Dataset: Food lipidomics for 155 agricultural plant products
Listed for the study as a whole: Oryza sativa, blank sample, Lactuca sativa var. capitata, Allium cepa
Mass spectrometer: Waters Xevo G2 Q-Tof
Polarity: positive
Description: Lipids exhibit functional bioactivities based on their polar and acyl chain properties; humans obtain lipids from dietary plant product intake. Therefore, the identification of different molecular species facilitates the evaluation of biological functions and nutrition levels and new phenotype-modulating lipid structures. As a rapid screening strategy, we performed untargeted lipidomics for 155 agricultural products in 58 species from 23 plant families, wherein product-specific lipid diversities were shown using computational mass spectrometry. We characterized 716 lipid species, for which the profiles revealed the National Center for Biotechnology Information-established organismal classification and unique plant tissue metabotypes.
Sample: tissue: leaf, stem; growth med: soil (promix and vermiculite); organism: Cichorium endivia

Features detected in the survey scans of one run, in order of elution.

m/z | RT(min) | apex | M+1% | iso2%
118.085 | 9.98 | 3.6e2 | - | -
167.034 | 9.98 | 3.1e2 | - | -
697.474 | 9.99 | 5.1e2 | - | -
125.106 | 9.99 | 4.7e2 | - | -
901.859 | 9.99 | 4.2e2 | - | -
872.579 | 9.99 | 1.2e3 | - | -
871.590 | 9.99 | 1.1e3 | - | -
894.542 | 9.99 | 4.8e2 | - | -
149.925 | 9.99 | 4.6e2 | - | -
899.828 | 9.99 | 4.2e2 | - | -
409.382 | 10.00 | 1.5e3 | - | -
1464.092 | 10.00 | 4.9e2 | 28 | -
892.544 | 10.00 | 3.0e2 | - | -
536.432 | 10.00 | 8.4e2 | - | -
696.487 | 10.00 | 5.9e2 | - | -
872.553 | 10.00 | 4.9e2 | - | -
111.092 | 10.00 | 4.4e2 | - | -
139.121 | 10.00 | 3.7e2 | - | -
695.449 | 10.01 | 5.6e2 | - | -
717.524 | 10.01 | 4.1e2 | 64 | -
693.449 | 10.01 | 4.9e2 | - | -
279.158 | 10.01 | 4.8e2 | - | -
713.503 | 10.01 | 4.7e2 | - | -
167.031 | 10.01 | 3.4e2 | - | -
392.278 | 10.02 | 5.0e2 | - | -
410.379 | 10.02 | 3.0e2 | - | -
190.957 | 10.02 | 7.8e2 | - | -
692.719 | 10.03 | 8.5e2 | - | -
149.022 | 10.03 | 8.3e2 | - | -
759.563 | 10.03 | 3.2e2 | - | -
692.529 | 10.03 | 2.9e2 | - | -
169.131 | 10.03 | 6.1e2 | - | -
130.049 | 10.03 | 3.8e2 | - | -
1020.862 | 10.04 | 5.1e2 | - | -
952.884 | 10.04 | 4.5e2 | - | -
673.690 | 10.04 | 4.3e2 | - | -
338.339 | 10.04 | 3.4e2 | - | -
188.958 | 10.04 | 9.3e2 | - | -
758.558 | 10.04 | 5.9e2 | - | -
697.476 | 10.05 | 4.9e2 | 37 | -
129.100 | 10.05 | 3.8e2 | - | -
907.524 | 10.05 | 5.1e2 | - | -
391.282 | 10.06 | 1.3e3 | - | -
695.475 | 10.06 | 2.9e2 | - | -
409.375 | 10.06 | 1.1e3 | - | -
171.136 | 10.06 | 4.1e2 | - | -
936.866 | 10.06 | 3.2e2 | - | -
716.521 | 10.06 | 5.9e2 | - | -
691.705 | 10.06 | 5.5e2 | - | -
951.855 | 10.06 | 5.4e2 | - | -
1417.073 | 10.06 | 3.9e2 | - | -
1150.873 | 10.06 | 3.7e2 | - | -
893.544 | 10.07 | 6.1e2 | 87 | -
953.880 | 10.07 | 4.7e2 | - | -
169.127 | 10.07 | 4.6e2 | - | -
1061.037 | 10.07 | 3.5e2 | - | -
688.494 | 10.07 | 8.6e2 | - | -
575.499 | 10.07 | 5.4e2 | - | -
873.580 | 10.07 | 4.1e2 | - | -
1427.975 | 10.07 | 3.5e2 | - | -
535.427 | 10.07 | 3.3e2 | - | -
690.512 | 10.08 | 1.2e3 | 31 | -
912.852 | 10.08 | 1.0e3 | - | -
712.512 | 10.08 | 4.1e2 | - | -
151.124 | 10.08 | 3.0e2 | - | -
715.507 | 10.08 | 5.9e2 | - | -
999.696 | 10.08 | 5.4e2 | - | -
1001.723 | 10.08 | 5.4e2 | - | -
207.158 | 10.08 | 3.6e2 | - | -
951.879 | 10.09 | 6.5e2 | - | -
999.739 | 10.09 | 3.5e2 | - | -
241.205 | 10.09 | 3.4e2 | - | -
1429.981 | 10.09 | 2.9e2 | - | -
410.387 | 10.09 | 5.9e2 | - | -
1149.886 | 10.09 | 4.4e2 | - | -
171.145 | 10.09 | 4.0e2 | - | -
913.863 | 10.09 | 3.5e2 | - | -
719.458 | 10.09 | 3.2e2 | - | -
1427.946 | 10.09 | 3.0e2 | - | -
537.439 | 10.09 | 3.0e2 | - | -
872.580 | 10.09 | 1.1e3 | - | -
147.924 | 10.10 | 8.9e2 | - | -
125.106 | 10.10 | 3.2e2 | - | -
984.901 | 10.10 | 6.6e2 | - | -
1034.925 | 10.10 | 6.5e2 | - | -
536.443 | 10.10 | 6.1e2 | - | -
952.858 | 10.10 | 4.0e2 | - | -
713.488 | 10.11 | 5.0e2 | - | -
149.930 | 10.11 | 7.2e2 | - | -
951.862 | 10.11 | 4.0e2 | - | -
427.377 | 10.11 | 3.1e2 | - | -
938.855 | 10.11 | 3.0e2 | - | -
712.487 | 10.12 | 6.4e2 | - | -
716.513 | 10.12 | 4.7e2 | - | -
756.567 | 10.12 | 3.4e2 | - | -
338.341 | 10.12 | 3.2e2 | - | -
188.963 | 10.13 | 5.0e2 | - | -
1061.022 | 10.13 | 3.8e2 | - | -
908.858 | 10.13 | 3.1e2 | - | -
714.503 | 10.13 | 1.4e3 | - | -
188.957 | 10.14 | 7.9e2 | - | -
111.091 | 10.14 | 6.3e2 | - | -
894.529 | 10.14 | 5.2e2 | - | -
392.286 | 10.14 | 5.0e2 | - | -
759.591 | 10.14 | 4.1e2 | - | -
782.571 | 10.14 | 3.2e2 | - | -
129.100 | 10.14 | 3.4e2 | - | -
873.607 | 10.14 | 2.9e2 | - | -
169.133 | 10.15 | 6.7e2 | - | -
691.513 | 10.15 | 5.2e2 | - | -
207.159 | 10.15 | 3.0e2 | - | -
147.931 | 10.15 | 9.3e2 | - | -
715.498 | 10.15 | 4.6e2 | - | -
125.110 | 10.16 | 3.0e2 | - | -
1048.915 | 10.17 | 1.1e3 | - | -
167.034 | 10.17 | 3.8e2 | - | -
712.501 | 10.17 | 1.0e3 | - | -
129.102 | 10.17 | 3.9e2 | - | -
118.086 | 10.18 | 3.5e2 | - | -
190.957 | 10.18 | 8.2e2 | - | -
910.823 | 10.18 | 5.0e2 | - | -
717.537 | 10.19 | 6.4e2 | - | -
873.558 | 10.19 | 5.3e2 | - | -
111.090 | 10.19 | 4.5e2 | - | -
695.467 | 10.19 | 4.0e2 | 56 | -
279.161 | 10.19 | 3.9e2 | - | -
697.480 | 10.19 | 3.1e2 | - | -
780.534 | 10.19 | 2.9e2 | - | -
1048.922 | 10.20 | 1.6e3 | - | -
712.481 | 10.20 | 6.3e2 | - | -
429.366 | 10.20 | 5.2e2 | - | -
712.510 | 10.20 | 5.0e2 | - | -
1048.886 | 10.21 | 9.4e2 | - | -
716.516 | 10.21 | 5.9e2 | - | -
782.559 | 10.21 | 4.0e2 | - | -
758.574 | 10.21 | 3.4e2 | - | -
537.445 | 10.21 | 4.8e2 | - | -
690.506 | 10.21 | 1.3e3 | - | -
188.959 | 10.21 | 6.6e2 | - | -
673.469 | 10.21 | 5.2e2 | - | -
710.492 | 10.21 | 4.1e2 | - | -
716.711 | 10.22 | 4.6e2 | - | -
171.153 | 10.22 | 3.0e2 | - | -
170.129 | 10.22 | 1.1e3 | - | -
894.563 | 10.22 | 3.4e2 | - | -
758.540 | 10.22 | 3.2e2 | - | -
892.531 | 10.22 | 3.1e2 | - | -
716.734 | 10.23 | 9.0e2 | - | -
1090.949 | 10.23 | 4.1e2 | - | -
147.926 | 10.23 | 4.1e2 | - | -
130.048 | 10.23 | 4.0e2 | - | -
118.087 | 10.23 | 3.5e2 | - | -
537.423 | 10.23 | 3.0e2 | - | -
391.279 | 10.23 | 1.3e3 | - | -
1049.916 | 10.23 | 9.1e2 | - | -
125.104 | 10.24 | 5.0e2 | - | -
716.721 | 10.24 | 3.5e2 | - | -
716.524 | 10.24 | 3.1e2 | - | -
429.372 | 10.24 | 6.9e2 | - | -
688.487 | 10.24 | 4.7e2 | - | -
717.734 | 10.24 | 3.8e2 | - | -
111.090 | 10.24 | 7.0e2 | - | -
696.465 | 10.24 | 3.0e2 | - | -
188.955 | 10.25 | 6.7e2 | - | -
782.537 | 10.25 | 3.8e2 | - | -
391.282 | 10.25 | 1.4e3 | - | -
713.495 | 10.25 | 5.1e2 | - | -
139.123 | 10.25 | 4.5e2 | - | -
125.108 | 10.26 | 2.9e2 | - | -
111.092 | 10.26 | 4.2e2 | - | -
429.365 | 10.26 | 4.0e2 | - | -
1050.923 | 10.26 | 3.1e2 | - | -
794.777 | 10.27 | 3.3e2 | - | -
409.377 | 10.27 | 4.2e2 | - | -
1321.219 | 10.27 | 3.5e2 | - | -
190.960 | 10.28 | 7.7e2 | - | -
1049.920 | 10.28 | 4.8e2 | - | -
1048.885 | 10.28 | 5.6e2 | - | -
695.455 | 10.28 | 5.5e2 | - | -
689.489 | 10.28 | 4.8e2 | - | -
716.531 | 10.28 | 4.5e2 | - | -
909.528 | 10.28 | 8.3e2 | - | -
893.545 | 10.28 | 6.0e2 | - | -
691.513 | 10.29 | 4.2e2 | - | -
536.439 | 10.29 | 7.2e2 | - | -
717.428 | 10.29 | 5.0e2 | - | -
279.159 | 10.29 | 3.6e2 | - | -
872.584 | 10.30 | 6.9e2 | - | -
688.495 | 10.30 | 4.5e2 | - | -
691.504 | 10.31 | 5.8e2 | - | -
872.578 | 10.31 | 7.7e2 | - | -
575.506 | 10.31 | 3.7e2 | - | -
128.105 | 10.31 | 3.5e2 | - | -
167.034 | 10.32 | 4.1e2 | - | -
715.503 | 10.32 | 4.0e2 | - | -
872.558 | 10.32 | 4.0e2 | - | -
183.151 | 10.32 | 3.0e2 | - | -
714.511 | 10.33 | 1.2e3 | - | -
118.085 | 10.33 | 3.1e2 | - | -
872.596 | 10.34 | 5.5e2 | - | -
